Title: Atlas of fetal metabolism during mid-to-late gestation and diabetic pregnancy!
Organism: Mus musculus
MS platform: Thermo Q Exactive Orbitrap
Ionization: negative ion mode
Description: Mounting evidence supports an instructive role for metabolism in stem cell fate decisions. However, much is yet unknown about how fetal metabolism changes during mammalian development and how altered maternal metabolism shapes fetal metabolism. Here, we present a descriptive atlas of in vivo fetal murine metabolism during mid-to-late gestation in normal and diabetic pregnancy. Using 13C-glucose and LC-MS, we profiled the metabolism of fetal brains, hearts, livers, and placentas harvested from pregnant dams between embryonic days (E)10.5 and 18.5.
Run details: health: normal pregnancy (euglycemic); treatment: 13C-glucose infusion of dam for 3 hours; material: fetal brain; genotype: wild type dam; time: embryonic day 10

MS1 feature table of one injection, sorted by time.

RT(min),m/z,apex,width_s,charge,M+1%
18.42,205.005,7.8e4,29,-,-
18.42,560.313,7.0e4,35,-,-
18.42,140.957,6.5e4,32,-,-
18.42,185.033,6.0e4,32,-,-
18.42,180.924,5.8e4,25,-,-
18.42,334.823,5.7e4,16,-,-
18.42,149.977,5.5e4,39,-,-
18.42,199.954,5.3e4,39,-,-
18.42,143.006,4.8e4,32,-,-
18.47,122.962,1.9e5,17,-,-
18.47,122.952,1.8e5,29,-,-
18.47,188.912,1.5e5,35,-,-
18.47,162.981,1.4e5,25,-,-
18.47,122.947,1.1e5,22,-,-
18.47,100.970,9.9e4,26,-,-
18.47,140.994,9.5e4,32,-,-
18.47,188.901,9.5e4,25,-,-
18.47,228.881,7.3e4,25,-,-
18.47,144.993,5.1e4,39,-,-
18.47,158.987,3.9e4,32,-,-
18.53,122.980,2.7e5,22,-,-
18.53,500.822,2.4e5,17,-,-
18.53,562.795,2.4e5,17,-,-
18.53,840.695,2.0e5,13,-,-
18.53,734.730,1.7e5,13,-,-
18.53,122.984,1.3e5,35,-,-
18.53,673.762,1.0e5,13,-,-
18.53,188.973,9.8e4,32,-,-
18.53,461.834,5.7e4,13,-,-
18.53,171.101,3.6e4,17,-,-
18.53,144.954,3.2e4,52,-,-
18.58,394.858,2.5e5,17,-,-
18.58,372.876,2.5e5,17,-,-
18.58,328.886,2.3e5,20,-,-
18.58,363.858,1.6e5,14,-,-
18.58,359.868,1.6e5,17,-,-
18.58,100.957,1.4e5,27,-,-
18.58,383.854,1.1e5,14,-,-
18.58,302.889,1.0e5,17,-,-
18.58,456.857,9.7e4,14,-,-
18.58,309.892,6.4e4,14,-,-
18.64,538.777,2.9e5,14,-,-
18.64,293.897,2.3e5,17,-,-
18.64,516.795,1.9e5,17,-,-
18.64,578.769,1.4e5,14,-,-
18.64,269.900,8.6e4,17,-,-
18.64,204.989,3.8e4,31,-,-
18.70,253.905,2.4e5,20,-,-
18.70,410.832,2.2e5,20,-,-
18.70,266.912,2.1e5,31,-,-
18.70,554.751,2.0e5,17,-,-
18.70,368.840,1.6e5,17,-,-
18.70,309.871,1.3e5,20,-,-
18.70,434.811,1.3e5,17,-,-
18.70,375.842,8.8e4,17,-,-
18.70,472.831,7.6e4,20,-,-
18.70,203.928,7.4e4,27,-,-
18.70,282.902,5.8e4,14,-,-
18.70,189.931,5.7e4,17,-,-
18.70,180.930,5.0e4,31,-,-
18.70,224.920,4.8e4,20,-,-
18.75,244.930,2.1e5,37,-,-
18.75,488.779,2.1e5,20,-,-
18.75,384.814,2.0e5,27,-,-
18.75,532.769,1.9e5,17,-,-
18.75,570.724,1.8e5,20,-,-
18.75,450.785,1.7e5,20,-,-
18.75,344.860,1.5e5,24,-,-
18.75,366.867,1.3e5,27,-,-
18.75,216.929,9.2e4,38,-,-
18.75,204.904,7.5e4,17,-,-
18.75,428.803,7.5e4,27,-,-
18.75,204.878,6.6e4,34,-,-
18.75,285.874,6.1e4,24,-,-
18.75,182.938,5.9e4,31,-,-
18.75,670.680,5.8e4,27,-,-
18.75,72.974,5.1e4,24,-,-
18.75,510.786,4.4e4,20,-,-
18.81,269.879,2.5e5,31,-,-
18.81,548.743,2.5e5,20,-,-
18.81,158.948,1.6e5,34,-,-
18.81,116.970,1.4e5,13,-,-
18.81,586.698,1.4e5,24,-,-
18.81,504.753,1.3e5,27,-,-
18.81,488.805,1.2e5,24,-,-
18.81,163.935,1.1e5,34,-,-
18.81,138.934,1.1e5,24,-,-
18.81,566.715,8.0e4,24,-,-
18.81,550.741,6.8e4,20,-,-
18.81,100.963,6.7e4,41,-,-
18.81,97.963,5.8e4,31,-,-
18.81,198.961,5.4e4,31,-,-
18.81,456.774,5.1e4,20,-,-
18.81,138.962,4.8e4,14,-,-
18.81,708.636,4.8e4,31,-,-
18.81,180.987,4.5e4,17,-,-
18.81,271.877,3.8e4,24,-,-
18.81,238.887,2.4e4,37,-,-
18.87,285.852,2.6e5,27,-,-
18.87,203.907,2.4e5,31,-,-
18.87,504.779,2.2e5,24,-,-
18.87,360.834,1.8e5,24,-,-
18.87,406.821,1.4e5,24,-,-
18.87,140.944,1.3e5,34,-,-
18.87,220.874,1.1e5,24,-,-
18.87,138.922,9.3e4,17,-,-
18.87,526.761,9.3e4,24,-,-
18.87,220.897,9.0e4,24,-,-
18.87,220.922,7.8e4,24,-,-
18.87,325.845,7.7e4,24,-,-
18.87,159.963,7.6e4,31,-,-
18.87,138.896,7.5e4,27,-,-
18.87,182.921,7.4e4,27,-,-
18.87,604.734,7.0e4,20,-,-
18.87,220.877,7.0e4,24,-,-
18.87,160.954,7.0e4,27,-,-
18.87,160.942,6.6e4,38,-,-
18.87,181.946,6.6e4,31,-,-
18.87,341.818,6.6e4,20,-,-
18.87,160.926,6.3e4,24,-,-
18.87,626.716,6.3e4,17,-,-
18.87,287.850,6.1e4,20,-,-
18.87,648.698,5.9e4,24,-,-
18.87,298.875,5.8e4,27,-,-
18.87,280.848,5.6e4,24,-,-
18.87,160.893,5.3e4,17,-,-
18.87,182.904,5.2e4,24,-,-
18.87,198.935,5.0e4,31,-,-
18.87,204.881,4.9e4,17,-,-
18.87,182.909,4.9e4,24,-,-
18.87,220.798,4.7e4,27,-,-
18.87,407.790,4.7e4,20,-,-
18.87,506.750,4.7e4,17,-,-
18.87,138.951,4.7e4,20,-,-
18.87,588.696,4.6e4,31,-,-
18.87,522.724,4.6e4,24,-,-
18.87,266.009,4.5e4,105,-,-
18.87,205.905,4.3e4,20,-,-
18.87,138.917,4.1e4,31,-,-
18.87,346.819,3.6e4,17,-,-
18.87,141.953,3.5e4,31,-,-
18.87,198.828,3.4e4,20,-,-
18.87,222.909,2.8e4,34,-,-
18.87,369.834,2.7e4,14,-,-
18.87,726.671,2.3e4,31,-,-
18.92,115.974,2.5e5,34,-,-
18.92,294.824,2.5e5,24,-,-
18.92,564.716,2.2e5,27,-,-
18.92,177.930,2.2e5,27,-,-
18.92,116.953,2.1e5,24,-,-
18.92,496.709,2.1e5,27,-,-
18.92,520.753,2.1e5,24,-,-
18.92,141.972,2.1e5,34,-,-
18.92,482.733,2.1e5,20,-,-
18.92,242.894,1.8e5,31,-,-
18.92,97.982,1.8e5,38,-,-
18.92,116.973,1.7e5,38,-,-
18.92,580.690,1.7e5,24,-,-
18.92,194.906,1.7e5,27,-,-
18.92,444.777,1.5e5,20,-,-
18.92,240.856,1.4e5,24,-,-
18.92,256.868,1.3e5,27,-,-
18.92,416.761,1.3e5,24,-,-
18.92,460.751,1.3e5,24,-,-
18.92,98.947,1.2e5,27,-,-
18.92,360.860,1.1e5,27,-,-
18.92,520.727,1.0e5,24,-,-
18.92,474.727,1.0e5,24,-,-
18.92,138.934,1.0e5,31,-,-
18.92,224.882,9.9e4,27,-,-
18.92,498.707,9.9e4,24,-,-
18.92,400.813,9.2e4,24,-,-
18.92,602.672,9.1e4,31,-,-
18.92,159.005,8.3e4,38,-,-
18.92,522.751,8.3e4,20,-,-
18.92,138.983,7.8e4,34,-,-
18.92,620.709,7.8e4,27,-,-
18.92,182.936,7.7e4,40,-,-
18.92,240.894,7.3e4,27,-,-
18.92,180.950,7.1e4,34,-,-
18.92,174.922,7.0e4,31,-,-
18.92,536.701,7.0e4,17,-,-
18.92,596.665,6.4e4,59,-,-
18.92,618.646,6.0e4,44,-,-
18.92,506.777,6.0e4,24,-,-
18.92,384.840,6.0e4,24,-,-
18.92,702.628,6.0e4,24,-,-
18.92,362.794,5.9e4,20,-,-
18.92,138.929,5.8e4,20,-,-
18.92,202.900,5.5e4,27,-,-
18.92,686.654,4.9e4,27,-,-
18.92,544.733,4.7e4,27,-,-
18.92,362.832,4.5e4,24,-,-
18.92,680.646,4.5e4,44,-,-
18.92,182.995,4.5e4,41,-,-
18.92,644.689,4.4e4,27,-,-
18.92,74.972,4.3e4,27,-,-
18.92,196.924,4.3e4,27,-,-
18.92,301.847,4.3e4,20,-,-
18.92,219.881,4.0e4,20,-,-
18.92,482.797,4.0e4,17,-,-
18.92,130.973,4.0e4,27,-,-
18.92,724.609,4.0e4,31,-,-
18.92,158.910,3.9e4,20,-,-
18.92,385.808,3.8e4,27,-,-
18.92,846.548,3.7e4,27,-,-
18.92,560.707,3.5e4,27,-,-
18.92,324.838,3.4e4,20,-,-
18.92,802.583,3.3e4,20,-,-
18.92,278.876,3.2e4,20,-,-
18.92,197.919,3.2e4,20,-,-
18.92,115.015,3.1e4,31,-,-
18.92,628.714,2.8e4,14,-,-
18.92,622.707,2.7e4,20,-,-
18.98,116.944,2.1e5,38,-,-
18.98,438.769,1.8e5,20,-,-
18.98,116.962,1.5e5,34,-,-
18.98,542.735,1.3e5,24,-,-
18.98,376.769,1.3e5,20,-,-
18.98,116.966,1.0e5,24,-,-
18.98,558.708,1.0e5,20,-,-
18.98,376.808,9.6e4,24,-,-
18.98,134.968,8.5e4,48,-,-
18.98,536.726,8.5e4,24,-,-
18.98,301.826,8.2e4,20,-,-
18.98,116.963,8.2e4,31,-,-
18.98,160.925,7.4e4,34,-,-
18.98,664.672,7.3e4,20,-,-
18.98,642.690,7.1e4,31,-,-
18.98,116.951,6.9e4,31,-,-
18.98,582.688,6.7e4,24,-,-
18.98,179.909,6.2e4,24,-,-
18.98,119.000,6.2e4,34,-,-
18.98,236.847,5.9e4,20,-,-
18.98,658.664,5.7e4,59,-,-
18.98,430.737,5.4e4,24,-,-
18.98,182.901,5.2e4,31,-,-
18.98,198.932,5.1e4,17,-,-
18.98,476.725,5.1e4,24,-,-
18.98,198.872,5.1e4,31,-,-
18.98,236.872,4.7e4,24,-,-
18.98,340.811,4.4e4,24,-,-
18.98,154.907,4.3e4,31,-,-
18.98,236.818,4.3e4,24,-,-
18.98,498.771,4.3e4,20,-,-
18.98,538.724,3.8e4,20,-,-
18.98,154.892,3.8e4,27,-,-
18.98,179.928,3.7e4,24,-,-
18.98,718.602,3.6e4,41,-,-
18.98,222.019,3.4e4,24,-,-
18.98,182.979,2.8e4,20,-,-
19.04,116.971,2.0e5,34,-,-
19.04,116.954,2.0e5,34,-,-
19.04,116.961,9.8e4,44,-,-
19.04,138.921,8.6e4,37,-,-
19.04,220.848,7.7e4,27,-,-
19.04,138.957,7.1e4,37,-,-
19.04,194.948,6.3e4,69,-,-
19.04,160.969,6.1e4,34,-,-
19.04,198.911,5.6e4,31,-,-
19.04,198.895,5.2e4,24,-,-
19.04,134.924,3.9e4,41,-,-
19.04,138.990,3.5e4,24,-,-
19.04,198.922,3.3e4,13,-,-
19.04,740.583,2.8e4,31,-,-
19.09,116.991,2.0e5,24,-,-
19.09,116.942,7.5e4,37,-,-
19.09,232.904,6.2e4,38,-,-
19.09,160.895,2.9e4,27,-,-
19.15,182.955,5.9e4,51,-,-
19.15,202.916,4.2e4,69,-,-
19.15,160.938,2.7e4,28,-,-
19.21,156.938,8.0e4,94,-,-
19.21,878.495,1.7e4,28,-,-
19.27,116.992,9.0e4,17,-,-
19.27,172.915,7.3e4,105,-,-
19.27,569.699,1.8e4,35,-,-
19.27,550.721,1.6e4,24,-,-
19.27,619.677,1.6e4,28,-,-
19.38,116.974,7.2e4,41,-,-
19.38,508.731,2.5e4,42,-,-
19.38,578.685,1.8e4,28,-,-
19.38,611.689,1.4e4,17,-,-
19.38,124.039,1.2e4,67,-,-
19.43,184.951,1.9e4,88,-,-
19.43,780.602,1.7e4,28,-,-
19.43,577.685,1.6e4,35,-,-
19.43,509.730,1.5e4,31,-,-
19.43,856.511,1.4e4,21,-,-
19.43,678.639,1.2e4,17,-,-
19.50,512.682,5.5e4,31,-,-
19.50,734.575,2.0e4,28,-,-
19.50,552.674,1.7e4,35,-,-
19.50,758.618,1.6e4,24,-,-
19.50,516.718,1.5e4,21,-,-
19.50,720.664,1.4e4,25,-,-
19.50,627.664,1.4e4,21,-,-
19.50,559.708,1.4e4,21,-,-
19.50,517.717,1.3e4,18,-,-
19.50,872.486,1.3e4,24,-,-
19.50,677.642,1.2e4,21,-,-
19.50,401.782,1.2e4,25,-,-
19.55,182.954,6.2e4,74,-,-
19.55,574.682,4.2e4,28,-,-
19.55,674.638,3.2e4,25,-,-
19.55,634.620,2.9e4,45,-,-
19.55,696.620,2.9e4,42,-,-
19.55,612.639,2.7e4,25,-,-
19.55,514.680,2.6e4,38,-,-
19.55,182.979,1.8e4,28,-,-
19.55,712.593,1.7e4,21,-,-
19.55,103.997,1.6e4,204,-,-
19.55,834.531,1.5e4,24,-,-
19.55,676.635,1.5e4,21,-,-
19.55,566.696,1.5e4,28,-,-
19.55,650.594,1.2e4,14,-,-
19.55,392.782,1.2e4,28,-,-
19.61,636.683,4.1e4,28,-,-
19.61,182.899,2.6e4,21,-,-
19.61,182.946,2.1e4,32,-,-
19.61,698.619,1.8e4,35,-,-
19.61,576.680,1.8e4,28,-,-
19.61,614.636,1.7e4,18,-,-
19.61,796.576,1.5e4,28,-,-
19.61,636.618,1.4e4,24,-,-
19.61,598.727,1.3e4,28,-,-
19.61,736.639,1.3e4,18,-,-
19.61,736.573,1.2e4,14,-,-
19.61,91.030,1.2e4,78,-,-
19.67,117.953,1.6e4,28,-,-
19.73,396.794,1.8e4,35,-,-
19.73,340.828,1.6e4,32,-,-
19.73,182.981,1.5e4,18,-,-
19.73,161.943,1.2e4,32,-,-
19.79,314.849,2.6e4,46,-,-
19.79,272.836,1.6e4,35,-,-
19.79,498.734,1.5e4,46,-,-
19.79,444.778,1.3e4,14,-,-
19.79,514.707,1.2e4,21,-,-
19.85,294.850,2.0e4,39,-,-
19.85,336.807,1.4e4,25,-,-
19.85,256.894,1.4e4,36,-,-
19.85,154.060,1.4e4,113,-,-
19.85,403.920,1.2e4,25,-,-
19.91,183.028,3.7e4,63,-,-
19.91,254.861,3.4e4,56,-,-
19.91,266.891,1.3e4,29,-,-
19.91,185.026,1.3e4,36,-,-
19.96,382.816,4.9e4,25,-,-
19.96,278.876,4.0e4,28,-,-
19.96,448.787,3.3e4,25,-,-
19.96,360.823,3.3e4,29,-,-
19.96,376.798,2.3e4,36,-,-
19.96,320.832,2.0e4,28,-,-
19.96,364.847,1.9e4,25,-,-
19.96,482.760,1.7e4,18,-,-
19.96,426.793,1.7e4,28,-,-
19.96,365.965,1.5e4,39,-,-
19.96,442.766,1.5e4,25,-,-
19.96,426.807,1.5e4,25,-,-
19.96,324.854,1.4e4,36,-,-
19.96,343.957,1.4e4,29,-,-
19.96,328.847,1.2e4,28,-,-
19.96,420.813,1.2e4,18,-,-
20.02,326.850,8.4e4,28,-,-
20.02,256.862,2.0e4,28,-,-
20.09,216.930,5.1e4,39,-,-
20.09,210.925,4.3e4,46,-,-
20.09,366.842,3.4e4,28,-,-
20.09,344.849,3.0e4,43,-,-
20.09,222.909,2.7e4,32,-,-
20.09,306.002,1.2e4,68,-,-
20.09,296.855,1.2e4,29,-,-
20.09,409.929,1.2e4,25,-,-
20.09,196.930,1.1e4,43,-,-
20.14,244.904,1.3e5,46,-,-
20.14,182.896,4.2e4,39,-,-
20.14,282.902,3.2e4,39,-,-
20.14,270.892,3.2e4,60,-,-
20.14,288.894,2.6e4,96,-,-
20.14,250.917,2.4e4,46,-,-
20.14,240.888,2.1e4,36,-,-
20.14,327.983,1.9e4,50,-,-
20.14,432.813,1.7e4,29,-,-
20.14,304.859,1.7e4,61,-,-
20.14,240.920,1.4e4,50,-,-
20.14,322.870,1.4e4,53,-,-
20.14,184.893,1.3e4,179,-,-
20.14,316.891,1.3e4,172,-,-
20.14,178.933,1.2e4,32,-,-
20.14,187.933,1.2e4,32,-,-
20.20,310.876,5.6e4,50,-,-
20.20,238.888,5.1e4,46,-,-
20.20,328.876,2.4e4,168,-,-
20.20,182.996,2.4e4,32,-,-
20.20,174.916,2.4e4,53,-,-
20.20,287.991,1.7e4,39,-,-
20.20,410.820,1.5e4,46,-,-
20.20,392.832,1.2e4,61,-,-
20.20,393.954,1.2e4,64,-,-
